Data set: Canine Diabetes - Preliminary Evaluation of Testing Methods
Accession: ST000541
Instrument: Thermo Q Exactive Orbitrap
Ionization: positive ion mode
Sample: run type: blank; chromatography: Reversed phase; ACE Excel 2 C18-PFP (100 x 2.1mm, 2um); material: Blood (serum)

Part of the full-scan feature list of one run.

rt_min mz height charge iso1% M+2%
0.64 801.8344 1.3e5 - - -
0.64 608.8749 1.2e5 - - -
0.64 903.8148 1.1e5 - - -
0.64 563.8787 1.0e5 - - -
0.64 180.0626 1.0e5 - - -
0.64 207.0990 2.9e5 - - -
0.64 665.8596 2.7e5 - - -
0.64 155.0310 2.4e5 - - -
0.64 171.0628 1.4e5 - - -
0.64 237.1458 1.2e5 - - -
0.64 223.1298 1.1e5 - - -
0.64 193.1196 5.4e5 1 14 -
0.64 209.1146 2.8e5 - - -
0.64 161.0179 1.6e5 - - -
0.64 235.1302 1.2e5 - - -
0.64 268.9610 1.2e5 - - -
0.64 869.8196 1.1e5 - - -
0.65 136.0366 1.2e5 - - -
0.65 137.0570 7.6e5 - - -
0.65 123.0413 5.4e5 - - -
0.65 940.8187 5.2e5 1 20 -
0.65 703.3636 3.8e5 - - -
0.65 873.3330 2.8e5 - - -
0.65 177.0879 2.0e5 - - -
0.65 907.3256 1.8e5 - - -
0.65 941.3194 1.8e5 2 58 -
0.65 167.0308 1.6e5 - - -
0.65 997.4728 1.2e5 - - -
0.65 167.0674 7.7e5 - - -
0.65 139.0363 7.0e5 - - -
0.65 181.0830 6.3e5 - - -
0.65 165.0519 5.9e5 1 8 -
0.65 179.0674 5.8e5 - - -
0.65 635.3762 4.6e5 2 124 -
0.65 669.3700 4.5e5 2 48 -
0.65 193.0832 3.9e5 - - -
0.65 195.0987 3.8e5 1 10 -
0.65 737.3573 3.7e5 - - -
0.65 207.1348 3.6e5 - - -
0.65 601.3818 3.6e5 2 48 -
0.65 771.3512 3.1e5 - - -
0.65 805.3449 3.0e5 - - -
0.65 839.3384 2.7e5 - - -
0.65 135.0026 2.7e5 - - -
0.65 163.0723 2.6e5 - - -
0.65 532.8935 2.5e5 - - -
0.65 121.0370 2.2e5 - - -
0.65 147.0026 2.0e5 - - -
0.65 96.0418 2.0e5 - - -
0.65 124.0731 2.0e5 - - -
0.65 975.3144 1.7e5 2 121 -
0.65 209.0776 1.5e5 - - -
0.65 567.3886 1.5e5 - - -
0.65 292.9222 1.5e5 - - -
0.65 240.9670 1.4e5 - - -
0.65 150.0523 1.4e5 - - -
0.65 235.1657 1.1e5 - - -
0.65 254.9462 1.1e5 - - -
0.65 209.1512 9.8e4 - - -
0.65 207.0620 9.6e4 - - -
0.66 160.9677 6.1e5 - - -
0.66 115.0363 4.3e5 - - -
0.66 132.9870 3.5e5 - - -
0.66 110.0211 2.8e5 - - -
0.66 125.0319 2.5e5 - - -
0.66 181.1195 2.4e5 - - -
0.66 152.0314 1.7e5 - - -
0.66 125.0206 1.6e5 - - -
0.66 152.0678 1.5e5 - - -
0.66 195.1355 1.4e5 - - -
0.66 197.0779 1.2e5 - - -
0.66 223.0942 9.7e4 - - -
0.66 135.0422 9.6e4 - - -
0.66 896.7964 7.8e5 - - -
0.66 629.8601 7.3e5 1 51 -
0.66 663.8539 6.9e5 - - -
0.66 626.8433 6.4e5 - - -
0.66 694.8308 6.1e5 - - -
0.66 105.0422 4.7e5 - - -
0.66 561.8721 4.1e5 1 42 -
0.66 765.8354 3.9e5 - - -
0.66 181.0465 2.3e5 - - -
0.66 750.7917 7.8e5 - - -
0.66 558.8560 7.7e5 - - -
0.66 616.8144 7.6e5 - - -
0.66 124.0367 4.4e5 - - -
0.66 138.0522 2.7e5 - - -
0.66 78.0314 1.6e5 - - -
0.66 126.0159 1.5e5 - - -
0.66 166.0472 1.4e5 - - -
0.66 183.0626 1.2e5 - - -
0.66 177.0516 1.1e5 - - -
0.67 672.7753 7.8e5 - - -
0.67 742.7592 6.1e5 - - -
0.67 740.7623 4.8e5 - - -
0.67 482.8354 2.5e5 - - -
0.67 125.0571 1.3e5 - - -
0.67 140.0315 1.1e5 - - -
0.67 111.0164 9.9e4 - - -
0.67 664.7429 7.7e5 - - -
0.67 472.8078 6.4e5 - - -
0.67 722.7020 6.3e5 - - -
0.67 346.8615 6.3e5 - - -
0.67 656.7124 5.7e5 - - -
0.67 203.2224 5.6e5 - - -
0.67 732.7309 5.3e5 - - -
0.67 598.7534 5.1e5 - - -
0.67 662.7470 5.1e5 - - -
0.67 780.6606 4.4e5 - - -
0.67 790.6891 4.3e5 - - -
0.67 540.7949 4.2e5 - - -
0.67 666.7412 4.1e5 - - -
0.67 720.7050 3.8e5 - - -
0.67 724.6984 3.5e5 - - -
0.67 782.6580 3.4e5 - - -
0.67 792.6856 2.6e5 - - -
0.67 220.9233 2.0e5 - - -
0.67 191.1041 1.7e5 - - -
0.67 110.0575 1.7e5 - - -
0.67 778.6641 1.6e5 - - -
0.67 530.7662 7.4e5 - - -
0.67 584.7306 6.8e5 1 21 -
0.67 712.6732 6.1e5 - - -
0.67 714.6703 5.3e5 - - -
0.67 772.6293 4.4e5 - - -
0.67 652.7187 4.2e5 - - -
0.67 770.6321 4.1e5 - - -
0.67 642.6904 3.6e5 - - -
0.67 710.6774 2.8e5 - - -
0.67 464.7760 2.8e5 - - -
0.67 774.6250 2.5e5 - - -
0.67 838.6200 2.4e5 - - -
0.67 590.7215 2.4e5 - - -
0.67 648.6793 2.4e5 - - -
0.67 832.5847 1.9e5 - - -
0.67 898.5754 1.8e5 - - -
0.67 177.0606 1.7e5 - - -
0.67 716.6678 1.7e5 - - -
0.67 129.1384 1.7e5 - - -
0.67 956.5326 1.7e5 - - -
0.67 896.5783 1.6e5 - - -
0.67 406.8170 1.5e5 - - -
0.67 768.6287 1.4e5 - - -
0.67 958.5276 1.2e5 - - -
0.67 185.0418 1.1e5 - - -
0.68 644.6862 7.8e5 1 13 81
0.68 702.6452 6.5e5 1 25 78
0.68 574.7015 6.4e5 - - -
0.68 762.6004 5.3e5 - - -
0.68 820.5596 4.0e5 - - -
0.68 706.6387 3.7e5 - - -
0.68 760.6039 3.7e5 - - -
0.68 764.5973 3.3e5 - - -
0.68 522.7342 3.3e5 - - -
0.68 830.5879 3.1e5 - - -
0.68 822.5571 2.7e5 - - -
0.68 818.5627 2.7e5 - - -
0.68 888.5466 2.4e5 - - -
0.68 700.6473 2.3e5 - - -
0.68 828.5939 1.9e5 - - -
0.68 890.5447 1.8e5 - - -
0.68 338.8298 1.8e5 - - -
0.68 886.5457 1.7e5 - - -
0.68 757.5850 1.5e5 1 68 -
0.68 582.6889 1.3e5 - - -
0.68 635.6558 1.2e5 - - -
0.68 727.6048 1.1e5 - - -
0.68 611.6902 9.2e4 - - -
0.68 636.6546 7.6e5 - - -
0.68 638.6510 4.0e5 - - -
0.68 580.6928 3.8e5 - - -
0.68 632.6613 3.1e5 - - -
0.68 121.9742 2.4e5 - - -
0.68 748.5763 1.4e5 - - -
0.68 747.5555 1.2e5 - - -
0.68 787.5627 1.1e5 - - -
0.68 456.7438 1.0e5 - - -
0.68 786.5615 9.3e4 - - -
0.68 512.7059 5.8e5 - - -
0.68 752.5723 5.6e5 1 20 69
0.68 270.8426 4.0e5 - - -
0.68 812.5274 3.4e5 - - -
0.68 878.5193 2.6e5 - - -
0.68 808.5347 2.5e5 - - -
0.68 756.5682 2.1e5 - - -
0.68 876.5193 1.9e5 1 49 -
0.68 698.6107 1.8e5 - - -
0.68 882.5122 1.5e5 - - -
0.68 697.6272 1.4e5 - - -
0.68 824.5542 1.3e5 - - -
0.68 984.4007 1.1e5 - - -
0.68 718.5770 9.7e4 - - -
0.68 729.6035 9.3e4 - - -
0.69 626.6254 7.7e5 - - -
0.69 328.8011 6.2e5 - - -
0.69 692.6164 5.7e5 1 25 -
0.69 870.4858 2.0e5 - - -
0.69 936.4754 1.8e5 - - -
0.69 688.5780 1.7e5 - - -
0.69 930.4422 1.2e5 - - -
0.69 514.7023 1.2e5 - - -
0.69 940.4701 1.1e5 - - -
0.69 634.6575 7.4e5 - - -
0.69 694.6132 7.1e5 1 14 56
0.69 454.7472 6.1e5 - - -
0.69 564.6726 5.7e5 - - -
0.69 628.6226 5.0e5 - - -
0.69 810.5308 4.3e5 - - -
0.69 750.5751 4.1e5 - - -
0.69 880.5141 2.1e5 - - -
0.69 690.6213 1.9e5 - - -
0.69 926.4478 1.9e5 - - -
0.69 814.5255 1.8e5 - - -
0.69 630.6183 1.8e5 - - -
0.69 938.4724 1.6e5 - - -
0.69 816.5563 1.4e5 - - -
0.69 723.5902 1.3e5 - - -
0.69 988.3967 1.2e5 - - -
0.69 728.6045 1.1e5 - - -
0.69 862.4555 1.1e5 - - -
0.69 998.4288 1.1e5 - - -
0.69 950.5019 9.6e4 - - -
0.69 570.6644 6.1e5 - - -
0.69 200.0402 3.9e5 - - -
0.69 208.0837 2.4e5 - - -
0.69 572.6610 1.7e5 - - -
0.69 388.7565 1.4e5 - - -
0.69 872.4839 1.2e5 - - -
0.69 866.4839 1.2e5 - - -
0.69 996.4276 1.2e5 - - -
0.69 680.5892 1.2e5 - - -
0.69 934.4689 1.1e5 - - -
0.70 682.5873 4.3e5 - - -
0.70 622.6324 2.4e5 - - -
0.70 804.4959 2.3e5 - - -
0.70 504.6737 2.3e5 - - -
0.70 612.6028 1.8e5 - - -
0.70 986.3989 1.6e5 - - -
0.70 618.5939 7.1e5 - - -
0.70 560.6355 6.8e5 - - -
0.70 614.6000 6.5e5 - - -
0.70 792.4698 4.8e5 - - -
0.70 674.5559 4.5e5 - - -
0.70 554.6437 4.4e5 - - -
0.70 676.5526 4.3e5 - - -
0.70 794.4654 4.1e5 - - -
0.70 732.5141 4.1e5 - - -
0.70 672.5592 4.0e5 - - -
0.70 734.5116 3.5e5 - - -
0.70 620.5899 3.3e5 - - -
0.70 562.6323 3.0e5 - - -
0.70 678.5482 2.6e5 - - -
0.70 730.5191 2.5e5 - - -
0.70 778.4462 7.5e5 - - -
0.70 668.5207 7.4e5 - - -
0.70 662.5295 7.4e5 - - -
0.70 544.6156 7.3e5 - - -
0.70 786.4337 7.2e5 - - -
0.70 724.4820 7.0e5 - - -
0.70 378.7280 6.2e5 - - -
0.70 722.4850 5.9e5 - - -
0.70 956.3169 5.1e5 - - -
0.70 958.3135 5.1e5 - - -
0.70 726.4790 4.6e5 - - -
0.70 202.8558 4.5e5 - - -
0.70 900.3553 4.3e5 - - -
0.70 602.5744 4.2e5 - - -
0.70 898.3581 4.2e5 - - -
0.70 612.5580 3.8e5 - - -
0.70 670.5167 3.5e5 - - -
0.70 720.4874 3.4e5 - - -
0.70 320.7697 3.3e5 - - -
0.70 902.3514 3.0e5 - - -
0.70 736.5075 2.4e5 - - -
0.70 554.6004 2.1e5 - - -
0.70 496.6447 1.9e5 - - -
0.70 262.8110 1.7e5 - - -
0.70 660.5318 1.3e5 - - -
0.71 175.1186 5.2e5 - - -
0.71 122.0810 2.1e5 - - -
0.71 156.0765 2.1e5 - - -
0.73 116.0526 2.3e5 - - -
0.73 134.0446 1.3e5 - - -
0.73 171.1376 5.5e5 1 12 -
0.73 106.0862 5.3e5 - - -
0.73 109.1011 3.5e5 - - -
0.73 153.1271 2.5e5 - - -
0.73 99.0804 2.4e5 1 9 -
0.73 95.0855 2.2e5 - - -
0.73 122.0601 1.5e5 - - -
0.73 112.0756 1.4e5 - - -
0.73 203.0522 1.4e5 - - -
0.73 117.0909 1.4e5 - - -
0.73 169.1583 1.1e5 - - -
0.74 125.0597 4.0e5 1 6 -
0.74 185.1532 3.6e5 - - -
0.74 111.0440 3.1e5 1 6 -
0.74 141.0545 1.8e5 - - -
0.74 155.1427 1.7e5 - - -
0.74 126.0550 1.2e5 - - -
0.74 159.1377 1.0e5 - - -
0.74 107.0491 9.7e4 - - -
0.74 157.1221 7.6e5 - - -
0.74 141.0908 7.1e5 1 9 2
0.74 87.0441 6.8e5 1 5 -
0.74 139.1116 4.7e5 1 10 -
0.74 127.1116 4.4e5 - - -
0.74 139.0752 4.4e5 1 9 -
0.74 113.0960 3.7e5 - - -
0.74 131.0701 3.2e5 1 7 -
0.74 102.0549 2.7e5 - - -
0.74 103.0389 2.6e5 - - -
0.74 88.0393 1.9e5 - - -
0.74 109.0647 1.3e5 - - -
0.74 112.0393 1.3e5 - - -
0.74 137.1324 1.2e5 - - -
0.74 213.1844 1.1e5 - - -
0.74 71.0492 1.0e5 - - -
0.74 126.0912 9.7e4 - - -
0.74 97.1011 9.7e4 - - -
0.74 151.1115 9.5e4 - - -
0.74 149.0359 9.5e4 - - -
0.74 120.0654 9.3e4 - - -
0.75 74.0601 5.5e5 - - -
0.75 114.0549 3.8e5 1 13 -
0.75 141.1272 2.5e5 - - -
0.75 123.1167 2.4e5 - - -
0.75 124.0395 1.3e5 - - -
0.75 167.1427 1.3e5 - - -
0.75 142.0861 9.4e4 1 17 -
0.75 99.0440 7.8e5 1 6 -
0.75 120.0766 6.3e5 - - -
0.75 111.0804 4.8e5 1 9 -
0.75 117.0546 4.7e5 - - -
0.75 123.0440 3.0e5 - - -
0.75 86.0600 2.8e5 - - -
0.75 128.0705 2.7e5 - - -
0.75 100.0392 2.7e5 - - -
0.75 99.0552 2.4e5 - - -
0.75 89.0345 2.4e5 - - -
0.75 100.0756 2.3e5 - - -
0.75 113.0233 2.3e5 - - -
0.75 123.0803 1.6e5 - - -
0.75 104.0341 1.2e5 - - -
0.75 199.1325 1.0e5 - - -
0.75 89.0597 1.0e5 - - -
0.76 143.0701 4.7e5 1 7 -
0.76 155.1064 4.5e5 - - -
0.76 121.0718 3.4e5 - - -
0.76 85.0648 2.9e5 - - -
0.76 97.0648 2.0e5 - - -
0.76 81.0699 1.9e5 - - -
0.76 131.1065 1.4e5 - - -
0.76 83.0855 1.4e5 - - -
0.76 83.0491 1.4e5 - - -
0.76 103.0753 1.1e5 - - -
0.76 125.0960 6.5e5 1 9 -
0.76 102.0913 5.4e5 1 7 -
0.76 199.1688 2.6e5 - - -
0.76 155.0701 1.8e5 - - -
0.76 144.0653 1.6e5 - - -
0.76 183.1376 1.5e5 1 13 -
0.76 145.1220 1.4e5 - - -
0.76 137.0959 1.3e5 - - -
0.76 84.0444 1.2e5 - - -
0.76 194.1185 1.2e5 1 21 -
0.76 197.1532 9.3e4 - - -
0.77 148.0602 1.2e5 - - -
0.78 130.0862 1.6e5 - - -
0.78 98.0601 1.1e5 - - -
0.78 148.0965 1.0e5 - - -
0.78 115.0501 1.3e5 - - -
0.78 176.1026 1.6e5 - - -
0.79 134.0809 1.4e5 - - -
0.79 142.9181 1.8e5 - - -
0.79 113.0346 1.6e5 - - -
0.79 160.9285 1.5e5 - - -
0.79 173.9157 1.4e5 - - -
0.79 90.0913 1.1e5 - - -
0.80 169.1220 2.6e5 - - -
0.80 183.9445 1.2e5 - - -
0.80 132.8893 1.2e5 - - -
0.80 168.9603 1.2e5 - - -
0.80 150.8998 1.1e5 - - -
0.80 145.9445 1.1e5 - - -
0.80 134.1173 2.8e5 - - -
0.80 121.0508 2.0e5 - - -
0.80 159.0510 1.5e5 - - -
0.80 170.9575 9.3e4 - - -
0.81 166.9428 1.0e5 - - -
0.81 172.9561 7.7e5 - - -
0.81 174.9527 2.3e5 - - -
0.81 133.9265 1.2e5 - - -
0.81 113.0318 1.1e5 - - -
0.81 88.0757 6.4e5 1 6 -
0.82 126.9243 1.3e5 - - -
0.82 108.9137 1.2e5 - - -
0.83 115.0864 3.6e5 - - -
0.83 111.0552 1.8e5 - - -
0.83 159.1013 1.5e5 - - -
